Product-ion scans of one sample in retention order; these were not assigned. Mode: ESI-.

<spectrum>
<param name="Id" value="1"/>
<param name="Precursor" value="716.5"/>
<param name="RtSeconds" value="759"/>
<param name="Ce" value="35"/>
<x>716.3 477.8 451.7 433.7 280.5 255.8 254.6 252.7</x>
<rel>56 10 24 2 100 6 53 6</rel>
</spectrum>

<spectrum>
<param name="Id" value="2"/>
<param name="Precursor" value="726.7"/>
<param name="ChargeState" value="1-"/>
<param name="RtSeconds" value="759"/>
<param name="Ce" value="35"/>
<x>461.7 443.6 400.5 281.6 280.6 195.4</x>
<rel>18 6 2 6 100 4</rel>
</spectrum>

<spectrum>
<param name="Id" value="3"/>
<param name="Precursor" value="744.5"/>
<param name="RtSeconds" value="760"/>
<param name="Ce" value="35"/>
<x>744.2 479.8 461.8 309.0 308.5 282.6 281.5 280.7 254.6</x>
<rel>33 34 9 9 3 33 6 100 5</rel>
</spectrum>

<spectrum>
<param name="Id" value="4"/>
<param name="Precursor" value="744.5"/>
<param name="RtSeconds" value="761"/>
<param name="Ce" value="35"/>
<x>744.2 479.7 405.7 308.5 282.6 281.7 280.6</x>
<rel>29 16 3 3 44 18 100</rel>
</spectrum>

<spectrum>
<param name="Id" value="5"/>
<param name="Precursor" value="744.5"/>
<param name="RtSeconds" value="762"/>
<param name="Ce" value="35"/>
<x>744.2 487.4 479.8 477.7 308.6 282.6 281.7 280.6</x>
<rel>64 5 19 17 9 41 4 100</rel>
</spectrum>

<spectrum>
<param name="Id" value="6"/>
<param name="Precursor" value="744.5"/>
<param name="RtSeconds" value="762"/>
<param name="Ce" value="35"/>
<x>744.2 479.7 477.7 461.6 448.4 308.7 282.7 281.5 280.6</x>
<rel>16 27 5 6 3 5 35 7 100</rel>
</spectrum>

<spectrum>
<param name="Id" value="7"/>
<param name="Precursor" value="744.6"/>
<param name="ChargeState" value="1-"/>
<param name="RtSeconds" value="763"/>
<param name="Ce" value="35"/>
<x>591.7 282.8 281.5 280.6 254.6</x>
<rel>2 13 12 100 3</rel>
</spectrum>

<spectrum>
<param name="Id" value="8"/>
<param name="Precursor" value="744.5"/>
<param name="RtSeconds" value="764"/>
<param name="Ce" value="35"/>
<x>744.2 479.7 418.4 308.7 282.7 282.1 280.6 254.4</x>
<rel>21 9 4 12 19 8 100 6</rel>
</spectrum>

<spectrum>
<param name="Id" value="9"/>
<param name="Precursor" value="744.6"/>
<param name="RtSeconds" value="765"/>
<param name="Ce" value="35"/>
<x>744.2 514.4 479.8 432.7 309.0 308.7 282.6 282.0 280.6</x>
<rel>36 4 13 4 5 13 25 9 100</rel>
</spectrum>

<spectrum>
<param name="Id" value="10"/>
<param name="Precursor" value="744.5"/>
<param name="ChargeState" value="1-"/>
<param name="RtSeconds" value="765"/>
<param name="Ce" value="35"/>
<x>419.4 282.5 280.7 254.7</x>
<rel>7 87 100 18</rel>
</spectrum>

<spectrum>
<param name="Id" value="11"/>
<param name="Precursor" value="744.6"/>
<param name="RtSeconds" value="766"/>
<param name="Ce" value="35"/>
<x>479.7 308.1 282.5 280.6 255.7 254.3</x>
<rel>17 3 24 100 8 11</rel>
</spectrum>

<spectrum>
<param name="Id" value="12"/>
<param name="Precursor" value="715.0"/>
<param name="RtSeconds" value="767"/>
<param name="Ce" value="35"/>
<x>715.2</x>
<rel>100</rel>
</spectrum>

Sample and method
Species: Mus musculus
Mass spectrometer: ABI Sciex 5500 QTrap
Preparation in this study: Lens homogenized in PBS, chloroform/methanol extraction with NaCl phase separation, dried organic phase reconstituted in chloroform/methanol; reversed-phase C18 LC, negative mode on ABI Sciex 5500 QTrap (EMS with IDA, precursor scans).
Study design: Lipidomics of mouse embryonic lenses at E18.5 comparing Gpx4 knockout with wild type to test how GPX4 loss affects phospholipids and oxidized phospholipids. Four pooled lens samples per genotype were each acquired with three scan types.
Material: embryonic eye lens
Time: embryonic day 18.5
Method: EMS with IDA, negative mode, C18
Genotype: Gpx4 knockout
Data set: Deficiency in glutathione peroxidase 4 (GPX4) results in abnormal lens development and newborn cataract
